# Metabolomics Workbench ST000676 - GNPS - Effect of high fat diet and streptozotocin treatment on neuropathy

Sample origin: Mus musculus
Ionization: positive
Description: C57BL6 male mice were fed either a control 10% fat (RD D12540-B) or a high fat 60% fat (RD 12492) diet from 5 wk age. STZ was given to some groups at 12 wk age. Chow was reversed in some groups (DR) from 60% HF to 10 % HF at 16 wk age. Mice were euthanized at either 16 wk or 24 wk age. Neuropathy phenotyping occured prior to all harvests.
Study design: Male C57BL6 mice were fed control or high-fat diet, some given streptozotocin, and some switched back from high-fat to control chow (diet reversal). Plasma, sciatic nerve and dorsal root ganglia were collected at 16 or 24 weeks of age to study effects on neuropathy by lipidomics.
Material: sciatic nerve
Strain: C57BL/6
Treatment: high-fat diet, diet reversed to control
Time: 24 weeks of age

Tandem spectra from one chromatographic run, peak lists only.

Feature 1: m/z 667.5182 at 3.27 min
msms <- data.frame(mz = c(270.3142, 282.3134, 301.1417, 309.2109, 323.2254, 383.2465, 389.2844, 607.4850, 607.5148, 667.5166),
  intensity = c(3, 11, 3, 19, 9, 6, 2, 5, 5, 100))

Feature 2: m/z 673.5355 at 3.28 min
msms <- data.frame(mz = c(282.3147, 283.3182, 329.2432, 367.2832, 395.2915, 673.5355),
  intensity = c(12, 6, 77, 14, 4, 100))

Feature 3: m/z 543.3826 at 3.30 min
msms <- data.frame(mz = c(149.0745, 336.2859, 385.2256, 413.3214, 439.2016, 439.2184, 525.3762, 543.3785),
  intensity = c(6, 13, 7, 100, 5, 4, 66, 47))

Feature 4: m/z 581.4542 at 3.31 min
msms <- data.frame(mz = c(270.3161, 271.3173, 301.1417, 302.1444, 303.1445, 312.3182, 521.2137, 546.2396, 563.2266, 581.4464),
  intensity = c(39, 13, 84, 94, 64, 22, 46, 10, 10, 100))

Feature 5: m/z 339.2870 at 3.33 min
msms <- data.frame(mz = c(59.0638, 98.9815, 137.1384, 158.9978, 210.0698, 256.1625, 256.9648, 321.2990, 321.3225, 339.2857),
  intensity = c(4, 3, 4, 5, 3, 3, 15, 3, 3, 100))

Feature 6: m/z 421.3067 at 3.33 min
msms <- data.frame(mz = c(59.0618, 143.1593, 257.0067, 319.2618, 326.0464, 338.2191, 338.9957, 371.2867, 376.2509, 421.3102),
  intensity = c(34, 2, 5, 2, 3, 2, 2, 2, 5, 100))

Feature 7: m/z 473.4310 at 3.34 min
msms <- data.frame(mz = c(59.0625, 88.1127, 413.2699, 424.3387, 438.3667),
  intensity = c(22, 81, 100, 10, 14))

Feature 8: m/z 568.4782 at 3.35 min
msms <- data.frame(mz = c(133.0843, 177.1118, 256.2995, 270.3177, 284.2968, 285.1747, 285.2969, 327.2005, 551.4510, 568.4838),
  intensity = c(6, 2, 3, 7, 7, 4, 4, 6, 41, 100))

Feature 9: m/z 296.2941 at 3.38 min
msms <- data.frame(mz = c(149.0228, 205.0855, 279.1590, 296.2944),
  intensity = c(100, 18, 20, 26))

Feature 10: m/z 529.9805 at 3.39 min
msms <- data.frame(mz = c(58.0672, 140.1411, 256.2622, 257.2642, 417.2965, 417.8474, 473.9190, 473.9395, 529.9793),
  intensity = c(2, 5, 28, 2, 3, 2, 11, 1, 100))

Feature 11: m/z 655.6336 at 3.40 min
msms <- data.frame(mz = c(270.3146, 582.2751, 638.3321, 655.6345),
  intensity = c(51, 4, 100, 43))

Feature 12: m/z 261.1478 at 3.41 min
msms <- data.frame(mz = c(98.9772, 99.9775, 135.0805, 140.0060, 158.9927, 159.9971, 160.0316, 177.0673, 201.0637, 202.1211),
  intensity = c(100, 25, 29, 44, 31, 19, 67, 20, 49, 21))

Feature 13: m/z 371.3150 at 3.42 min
msms <- data.frame(mz = c(59.0641, 88.1128, 111.0438, 129.0543, 147.0645, 241.1769, 259.1925, 270.3154, 354.3552, 371.3121),
  intensity = c(36, 68, 25, 60, 20, 18, 46, 58, 18, 100))

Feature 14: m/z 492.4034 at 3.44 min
msms <- data.frame(mz = c(102.1275, 307.1202, 363.1678, 391.2733, 391.2944, 397.0832, 419.2389, 474.3011, 475.3096, 492.4095),
  intensity = c(91, 5, 5, 5, 11, 11, 17, 5, 14, 100))

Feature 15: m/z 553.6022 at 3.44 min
msms <- data.frame(mz = c(270.3154, 553.6050),
  intensity = c(100, 16))

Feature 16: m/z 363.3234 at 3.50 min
msms <- data.frame(mz = c(57.0721, 139.0711, 149.0226, 209.1502, 247.1331, 251.0408, 251.1973, 328.2870, 346.3026, 363.3240),
  intensity = c(4, 5, 48, 11, 8, 4, 24, 9, 5, 100))

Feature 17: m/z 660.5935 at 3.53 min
msms <- data.frame(mz = c(270.3153, 660.5930),
  intensity = c(100, 57))

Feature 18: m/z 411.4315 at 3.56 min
msms <- data.frame(mz = c(102.0903, 102.1254, 257.2561, 298.3035, 310.3089, 324.3206, 324.3372, 333.2957, 355.2418, 411.4341),
  intensity = c(15, 10, 18, 20, 6, 7, 19, 8, 6, 100))

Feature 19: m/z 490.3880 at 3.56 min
msms <- data.frame(mz = c(100.1108, 180.9778, 263.0480, 305.0945, 332.2971, 361.1582, 363.1733, 417.2211, 455.3298, 473.2824),
  intensity = c(14, 7, 5, 15, 28, 24, 5, 51, 12, 100))

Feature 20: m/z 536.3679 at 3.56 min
msms <- data.frame(mz = c(207.1206, 281.0465, 332.3011, 395.3543, 475.0194, 495.2475, 518.3621, 534.6779),
  intensity = c(5, 4, 6, 100, 5, 9, 57, 7))

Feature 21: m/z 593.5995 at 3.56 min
msms <- data.frame(mz = c(89.0600, 133.0853, 177.1119, 284.2943, 296.3307, 310.3105, 385.3730, 584.9294, 591.3422, 593.5928),
  intensity = c(18, 24, 18, 60, 27, 42, 10, 100, 10, 28))

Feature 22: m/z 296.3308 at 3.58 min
msms <- data.frame(mz = c(149.0234, 205.0854, 279.1595, 296.3320),
  intensity = c(82, 13, 14, 100))

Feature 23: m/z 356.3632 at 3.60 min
msms <- data.frame(mz = c(59.0630, 296.2882, 298.3085, 338.3405, 338.3796, 339.3278, 356.3628),
  intensity = c(57, 2, 10, 5, 3, 10, 100))

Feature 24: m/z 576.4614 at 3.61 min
msms <- data.frame(mz = c(149.0233, 205.0846, 279.1558, 298.3090, 298.3464),
  intensity = c(6, 5, 11, 100, 34))

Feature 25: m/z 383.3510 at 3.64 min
msms <- data.frame(mz = c(81.0713, 109.1001, 135.1136, 157.1017, 247.2460, 301.1412, 323.2231, 348.3535, 365.3353, 365.3629),
  intensity = c(9, 9, 5, 8, 5, 100, 11, 6, 8, 5))

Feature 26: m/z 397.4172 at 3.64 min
msms <- data.frame(mz = c(88.1122, 100.1136, 155.0337, 173.0362, 173.0479, 285.1681, 298.3044, 355.3760, 379.2903, 397.4124),
  intensity = c(100, 11, 31, 19, 19, 33, 38, 20, 13, 88))

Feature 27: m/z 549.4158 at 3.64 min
msms <- data.frame(mz = c(89.0591, 133.0854, 177.1164, 270.3206, 271.3175, 317.1034, 489.2436, 489.2648, 540.9026, 549.4139),
  intensity = c(4, 8, 3, 9, 11, 3, 7, 3, 36, 100))

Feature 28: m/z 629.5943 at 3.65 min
msms <- data.frame(mz = c(302.1455, 320.2901, 332.2917, 332.3216, 629.5937),
  intensity = c(6, 45, 100, 7, 42))

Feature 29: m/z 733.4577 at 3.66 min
msms <- data.frame(mz = c(191.1428, 343.3264, 508.2949, 642.4175, 698.4139, 698.4570, 716.4156, 716.4426, 733.4470, 733.4661),
  intensity = c(32, 11, 10, 15, 95, 22, 19, 69, 100, 14))

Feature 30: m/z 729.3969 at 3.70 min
msms <- data.frame(mz = c(59.0628, 270.3182, 338.3805, 339.2865, 339.3578, 339.3806, 340.2925, 413.2852, 712.5872, 729.3962),
  intensity = c(3, 4, 4, 4, 5, 4, 5, 3, 2, 100))

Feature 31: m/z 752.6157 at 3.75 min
msms <- data.frame(mz = c(296.3318, 401.2294, 457.2861, 474.3142, 752.6063),
  intensity = c(82, 16, 100, 23, 61))

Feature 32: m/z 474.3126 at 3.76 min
msms <- data.frame(mz = c(289.0994, 345.1621, 401.2248, 457.2874, 474.3112),
  intensity = c(5, 17, 75, 100, 10))

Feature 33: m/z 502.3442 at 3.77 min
msms <- data.frame(mz = c(229.1570, 345.1604, 345.1744, 359.1912, 401.2254, 457.2875, 467.3792, 485.3475, 502.3471),
  intensity = c(5, 8, 3, 5, 59, 75, 11, 13, 100))

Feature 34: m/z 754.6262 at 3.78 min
msms <- data.frame(mz = c(296.3302, 297.3246, 298.3060, 298.3468, 401.2270, 414.2747, 457.2851, 459.2982, 754.6265),
  intensity = c(3, 3, 3, 50, 9, 3, 11, 3, 100))

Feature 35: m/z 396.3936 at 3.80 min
msms <- data.frame(mz = c(59.0639, 95.0881, 172.0435, 295.1863, 336.3124, 336.3321, 338.3365, 354.3695, 378.3370, 396.3979),
  intensity = c(17, 3, 3, 10, 6, 4, 13, 12, 6, 100))

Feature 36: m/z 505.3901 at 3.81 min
msms <- data.frame(mz = c(89.0595, 133.0880, 177.1108, 221.1365, 298.8595, 362.2174, 370.7313, 392.2793, 496.8813, 505.3897),
  intensity = c(5, 6, 6, 3, 3, 7, 5, 5, 46, 100))

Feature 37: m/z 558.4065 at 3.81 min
msms <- data.frame(mz = c(102.1280, 251.2221, 280.1738, 291.1457, 401.2314, 498.3297, 558.4084),
  intensity = c(20, 4, 6, 4, 3, 3, 100))

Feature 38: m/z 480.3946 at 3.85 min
msms <- data.frame(mz = c(88.1128, 89.1157, 167.9916, 339.2987, 371.3493, 445.3821, 462.2425, 462.4302, 463.4029, 480.3959),
  intensity = c(53, 20, 15, 3, 7, 4, 4, 3, 16, 100))

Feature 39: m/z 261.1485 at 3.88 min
msms <- data.frame(mz = c(98.9767, 99.9766, 99.9843, 140.0032, 159.0334, 160.0021, 160.0343, 178.0444, 216.1330, 218.9528),
  intensity = c(100, 23, 26, 18, 21, 19, 51, 20, 17, 22))

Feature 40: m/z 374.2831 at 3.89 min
msms <- data.frame(mz = c(171.1035, 213.1851, 325.2954, 333.2865, 339.1772, 357.2129, 357.2804, 357.3119, 357.3289, 374.2807),
  intensity = c(7, 7, 7, 11, 14, 10, 20, 10, 7, 100))

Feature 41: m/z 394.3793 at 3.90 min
msms <- data.frame(mz = c(59.0632, 149.0215, 150.0263, 151.0258, 152.0297, 169.0391, 281.1679, 335.3084, 377.2669, 394.3777),
  intensity = c(47, 54, 65, 77, 36, 19, 19, 13, 26, 100))

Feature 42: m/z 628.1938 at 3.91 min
msms <- data.frame(mz = c(207.0330, 223.0619, 266.9954, 281.0520, 341.0285, 355.0707, 371.1007, 429.0898, 445.1210, 628.1948),
  intensity = c(12, 23, 10, 23, 10, 90, 96, 16, 29, 100))

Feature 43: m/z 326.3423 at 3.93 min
msms <- data.frame(mz = c(84.0789, 88.1146, 102.0893, 240.2644, 256.2675, 284.3039, 285.1640, 309.2328, 309.2817, 326.3419),
  intensity = c(2, 3, 3, 7, 30, 3, 9, 8, 3, 100))

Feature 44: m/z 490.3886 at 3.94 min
msms <- data.frame(mz = c(58.0670, 83.0901, 99.0939, 100.1119, 249.0974, 361.1845, 391.2870, 473.3047, 473.3231, 490.3933),
  intensity = c(3, 3, 6, 33, 6, 11, 7, 2, 2, 100))

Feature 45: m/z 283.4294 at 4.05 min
msms <- data.frame(mz = c(55.0585, 57.0726, 84.0879, 102.9696, 114.9585, 152.0302, 153.0311, 163.0246, 171.0182, 196.1408),
  intensity = c(16, 15, 15, 22, 100, 51, 13, 14, 19, 23))

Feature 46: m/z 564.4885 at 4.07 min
msms <- data.frame(mz = c(284.3307, 285.3338, 286.3371, 564.4921),
  intensity = c(59, 100, 63, 34))

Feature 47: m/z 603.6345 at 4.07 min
msms <- data.frame(mz = c(284.3297, 603.6340),
  intensity = c(100, 41))

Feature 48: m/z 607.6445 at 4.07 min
msms <- data.frame(mz = c(284.3306, 324.3291),
  intensity = c(100, 6))

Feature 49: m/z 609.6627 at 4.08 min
msms <- data.frame(mz = c(284.3315, 285.3357, 326.3391, 609.6653),
  intensity = c(100, 4, 41, 30))

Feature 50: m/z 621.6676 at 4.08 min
msms <- data.frame(mz = c(284.3306, 338.3393, 621.6620),
  intensity = c(100, 42, 17))

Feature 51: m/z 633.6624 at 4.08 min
msms <- data.frame(mz = c(284.3309, 285.3344, 350.3430, 354.4115, 355.4131, 416.3306, 633.6694),
  intensity = c(100, 8, 11, 34, 59, 6, 41))

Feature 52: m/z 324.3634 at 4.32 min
msms <- data.frame(mz = c(111.1138, 113.0585, 149.0228, 205.0892, 223.1056, 268.3078, 279.1573, 282.1865, 289.1577, 324.3602),
  intensity = c(2, 2, 11, 4, 1, 1, 6, 3, 2, 100))

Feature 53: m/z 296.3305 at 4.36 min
msms <- data.frame(mz = c(149.0231, 205.0852, 279.1587, 296.3327),
  intensity = c(100, 17, 19, 8))

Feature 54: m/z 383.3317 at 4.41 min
msms <- data.frame(mz = c(110.0595, 247.2455, 270.3121, 301.1414, 338.3324, 348.3251, 365.3138, 365.3919, 366.3393, 383.3292),
  intensity = c(2, 2, 2, 30, 2, 14, 2, 3, 7, 100))

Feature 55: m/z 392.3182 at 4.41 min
msms <- data.frame(mz = c(149.0227, 150.0263, 167.0332, 168.0358, 279.1593, 280.1631),
  intensity = c(100, 52, 14, 6, 5, 9))

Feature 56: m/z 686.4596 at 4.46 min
msms <- data.frame(mz = c(149.0220, 167.0315, 205.0841, 279.1585, 296.3291, 391.2863, 686.4664),
  intensity = c(31, 6, 6, 33, 7, 100, 21))

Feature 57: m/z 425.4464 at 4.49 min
msms <- data.frame(mz = c(88.1127, 338.3514, 339.3444, 348.3170, 366.3310, 369.2419, 408.3771, 425.4496),
  intensity = c(100, 5, 4, 5, 5, 8, 5, 52))

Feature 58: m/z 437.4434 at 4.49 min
msms <- data.frame(mz = c(100.1121, 149.0203, 270.3157, 376.2823, 377.1281, 377.2913, 392.2822, 396.2795, 419.4008, 420.3151),
  intensity = c(24, 11, 9, 8, 25, 100, 15, 13, 14, 10))

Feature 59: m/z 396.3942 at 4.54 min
msms <- data.frame(mz = c(59.0630, 338.3429, 396.3950),
  intensity = c(90, 17, 100))

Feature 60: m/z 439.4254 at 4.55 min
msms <- data.frame(mz = c(60.0466, 102.0902, 102.1281, 321.3048, 338.3453, 352.3582, 376.2919, 422.3867, 439.4275),
  intensity = c(5, 100, 19, 4, 49, 14, 7, 10, 89))

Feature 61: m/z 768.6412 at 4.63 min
msms <- data.frame(mz = c(296.3313, 361.1920, 417.2550, 473.3181, 490.3461, 768.6426),
  intensity = c(29, 8, 15, 100, 23, 22))

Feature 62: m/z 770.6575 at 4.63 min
msms <- data.frame(mz = c(297.3340, 298.3109, 298.3455, 361.1934, 417.2576, 473.3190, 474.3219, 475.3245, 492.3586, 770.6599),
  intensity = c(3, 2, 45, 5, 8, 18, 7, 6, 2, 100))

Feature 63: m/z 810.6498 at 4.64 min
msms <- data.frame(mz = c(338.3787, 361.1929, 417.2557, 473.3199, 810.6563),
  intensity = c(9, 16, 29, 100, 59))

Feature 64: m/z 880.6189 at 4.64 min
msms <- data.frame(mz = c(361.1945, 417.2559, 473.3188, 490.3458, 695.5013, 880.6235),
  intensity = c(5, 13, 100, 27, 67, 14))

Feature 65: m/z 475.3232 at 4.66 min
msms <- data.frame(mz = c(250.0681, 251.0721, 306.1320, 307.1389, 361.1941, 362.1976, 363.1982, 418.2604, 419.2614, 475.3260),
  intensity = c(6, 4, 12, 10, 6, 29, 49, 13, 40, 100))

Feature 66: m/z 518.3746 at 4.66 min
msms <- data.frame(mz = c(249.0670, 305.1325, 361.1938, 417.2551, 473.3177, 518.3762),
  intensity = c(5, 10, 41, 40, 86, 100))

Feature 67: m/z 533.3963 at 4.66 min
msms <- data.frame(mz = c(305.1277, 361.1931, 417.2560, 473.3192, 474.3200),
  intensity = c(6, 29, 31, 100, 4))

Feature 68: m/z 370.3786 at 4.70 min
msms <- data.frame(mz = c(59.0626, 282.3132, 310.3113, 312.3252, 352.3656, 352.3964, 353.3334, 353.3462, 370.3817),
  intensity = c(62, 5, 4, 36, 4, 6, 3, 3, 100))

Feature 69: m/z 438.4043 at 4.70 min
msms <- data.frame(mz = c(59.0634, 137.1465, 262.0489, 285.1652, 380.3660, 397.2982, 421.3260, 421.3625, 421.3991, 438.4027),
  intensity = c(28, 9, 18, 27, 14, 56, 10, 27, 16, 100))

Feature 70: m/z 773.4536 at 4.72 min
msms <- data.frame(mz = c(301.1360, 413.2624, 495.3035, 773.4501),
  intensity = c(7, 6, 100, 39))

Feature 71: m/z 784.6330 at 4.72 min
msms <- data.frame(mz = c(184.0745, 361.1912, 414.2923, 417.2444, 417.2670, 473.3197, 784.6256),
  intensity = c(8, 25, 4, 9, 24, 100, 72))

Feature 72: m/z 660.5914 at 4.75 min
msms <- data.frame(mz = c(270.3144, 660.5941),
  intensity = c(100, 21))

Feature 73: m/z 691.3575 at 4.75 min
msms <- data.frame(mz = c(184.0729, 301.1409, 413.2664, 691.3560),
  intensity = c(4, 28, 100, 7))

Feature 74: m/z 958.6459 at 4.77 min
msms <- data.frame(mz = c(338.3758, 509.1801, 565.2465, 621.3082, 958.6538),
  intensity = c(12, 14, 12, 100, 97))

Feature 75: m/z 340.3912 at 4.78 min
msms <- data.frame(mz = c(57.0712, 71.0855, 102.1300, 254.2785, 254.2944, 295.2984, 296.3291, 298.3089, 323.3212, 340.3926),
  intensity = c(3, 5, 3, 5, 3, 8, 4, 5, 2, 100))

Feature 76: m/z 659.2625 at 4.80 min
msms <- data.frame(mz = c(215.1208, 301.1388, 348.3328, 381.3266, 381.3427, 495.2968, 536.9924, 659.2723),
  intensity = c(3, 2, 1, 3, 11, 2, 2, 100))

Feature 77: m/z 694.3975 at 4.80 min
msms <- data.frame(mz = c(414.2643, 579.5378, 694.4074),
  intensity = c(6, 100, 43))

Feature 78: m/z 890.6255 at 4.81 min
msms <- data.frame(mz = c(270.3169, 830.4666, 873.4954, 890.6144),
  intensity = c(92, 5, 6, 100))

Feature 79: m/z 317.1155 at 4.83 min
msms <- data.frame(mz = c(59.0617, 60.0452, 98.9739, 214.9525, 256.9665, 256.9829, 299.2701, 300.2065, 300.2909, 317.1180),
  intensity = c(3, 3, 2, 2, 20, 4, 6, 4, 11, 100))

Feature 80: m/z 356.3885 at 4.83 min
msms <- data.frame(mz = c(254.2872, 269.2758, 285.3018, 286.2987, 304.3119, 322.3219, 338.3444, 338.3777, 339.3464, 356.3874),
  intensity = c(2, 1, 2, 5, 1, 2, 7, 20, 23, 100))

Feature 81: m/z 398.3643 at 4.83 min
msms <- data.frame(mz = c(280.2996, 282.3183, 296.3385, 298.3100, 324.3229, 338.3401, 342.3391, 366.3737, 380.3563, 381.3683),
  intensity = c(7, 11, 6, 6, 11, 26, 100, 6, 4, 10))

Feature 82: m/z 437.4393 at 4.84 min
msms <- data.frame(mz = c(88.1119, 149.0227, 217.0495, 261.0414, 377.1282, 381.2878, 392.2825, 392.3051, 420.3193, 437.4339),
  intensity = c(22, 45, 22, 34, 93, 18, 22, 11, 34, 100))

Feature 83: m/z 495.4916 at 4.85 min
msms <- data.frame(mz = c(59.0614, 88.1121, 413.2678, 436.3035, 477.2339),
  intensity = c(5, 5, 100, 5, 4))

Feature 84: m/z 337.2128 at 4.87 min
msms <- data.frame(mz = c(57.0722, 59.0631, 71.0878, 81.0715, 85.1027, 95.0856, 109.0998, 267.2706, 319.3334, 337.2146),
  intensity = c(10, 100, 9, 9, 8, 7, 7, 9, 8, 70))

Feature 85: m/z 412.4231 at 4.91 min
msms <- data.frame(mz = c(59.0626, 284.2979, 296.3344, 323.3212, 324.3263, 338.3757, 354.3724, 394.3961, 394.4225, 395.3916),
  intensity = c(59, 46, 16, 15, 22, 100, 81, 18, 15, 79))

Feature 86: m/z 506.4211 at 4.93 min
msms <- data.frame(mz = c(88.1122, 320.1456, 321.1526, 375.2077, 376.2112, 377.2142, 432.2763, 433.2795, 489.3430, 506.4206),
  intensity = c(25, 8, 4, 5, 15, 25, 11, 27, 100, 47))

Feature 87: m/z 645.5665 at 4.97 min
msms <- data.frame(mz = c(88.1150, 366.3859, 366.4122, 367.4123, 508.3797, 585.3026, 627.4209, 628.3334, 628.4219, 645.5682),
  intensity = c(6, 3, 4, 8, 4, 40, 2, 2, 20, 100))

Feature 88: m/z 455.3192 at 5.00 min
msms <- data.frame(mz = c(88.1112, 315.1505, 413.2699, 414.2676, 438.4412, 455.3127),
  intensity = c(3, 4, 10, 85, 15, 100))

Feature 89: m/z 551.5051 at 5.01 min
msms <- data.frame(mz = c(140.1416, 491.2603, 495.4355, 509.3082, 510.3168, 510.3336, 551.5068),
  intensity = c(8, 2, 9, 9, 31, 14, 100))

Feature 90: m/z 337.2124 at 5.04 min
msms <- data.frame(mz = c(59.0623, 319.3326, 337.2137),
  intensity = c(100, 6, 65))

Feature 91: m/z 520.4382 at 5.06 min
msms <- data.frame(mz = c(251.0469, 307.1074, 335.1394, 363.1702, 391.2039, 447.2654, 503.3292, 520.4387),
  intensity = c(7, 8, 4, 9, 30, 37, 100, 7))

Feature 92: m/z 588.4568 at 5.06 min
msms <- data.frame(mz = c(102.1282, 135.0804, 164.0112, 185.1606, 310.3108, 310.3432, 375.2148, 425.3148, 545.3434, 553.4481),
  intensity = c(100, 10, 23, 24, 39, 60, 9, 18, 10, 41))

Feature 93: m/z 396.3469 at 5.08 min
msms <- data.frame(mz = c(59.0630, 118.0861, 254.2845, 267.2655, 338.3297, 338.3450, 378.3703, 378.4099, 379.2046, 379.3941),
  intensity = c(52, 18, 100, 15, 19, 33, 25, 43, 13, 12))

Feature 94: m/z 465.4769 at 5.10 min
msms <- data.frame(mz = c(58.0676, 74.0971, 301.1457, 325.2182, 352.3574, 378.3888, 407.3713, 424.3210, 447.4187, 465.4774),
  intensity = c(2, 6, 7, 3, 11, 3, 2, 3, 3, 100))

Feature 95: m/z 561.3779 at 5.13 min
msms <- data.frame(mz = c(59.0621, 356.3982, 503.4496, 561.3806),
  intensity = c(8, 8, 3, 100))

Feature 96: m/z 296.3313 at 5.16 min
msms <- data.frame(mz = c(149.0227, 205.0859, 279.1596, 296.3313),
  intensity = c(100, 17, 23, 47))

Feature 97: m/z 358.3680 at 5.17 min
msms <- data.frame(mz = c(254.2859, 256.2993, 256.9655, 272.2962, 340.3848, 341.0937, 341.3631),
  intensity = c(6, 8, 7, 9, 100, 38, 12))

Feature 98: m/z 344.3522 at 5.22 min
msms <- data.frame(mz = c(98.9840, 174.9929, 233.0386, 250.9994, 303.1511, 327.0027, 327.0793, 327.1984, 327.3480, 344.3524),
  intensity = c(5, 5, 6, 7, 6, 13, 100, 6, 5, 39))

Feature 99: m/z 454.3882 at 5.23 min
msms <- data.frame(mz = c(413.2653, 437.4404, 454.3901),
  intensity = c(100, 5, 17))

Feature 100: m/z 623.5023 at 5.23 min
msms <- data.frame(mz = c(59.0620, 284.3334, 312.3304, 312.3686, 399.1263, 455.1986, 511.2350, 511.2657, 567.3127, 623.4992),
  intensity = c(2, 4, 4, 3, 1, 4, 1, 7, 9, 100))
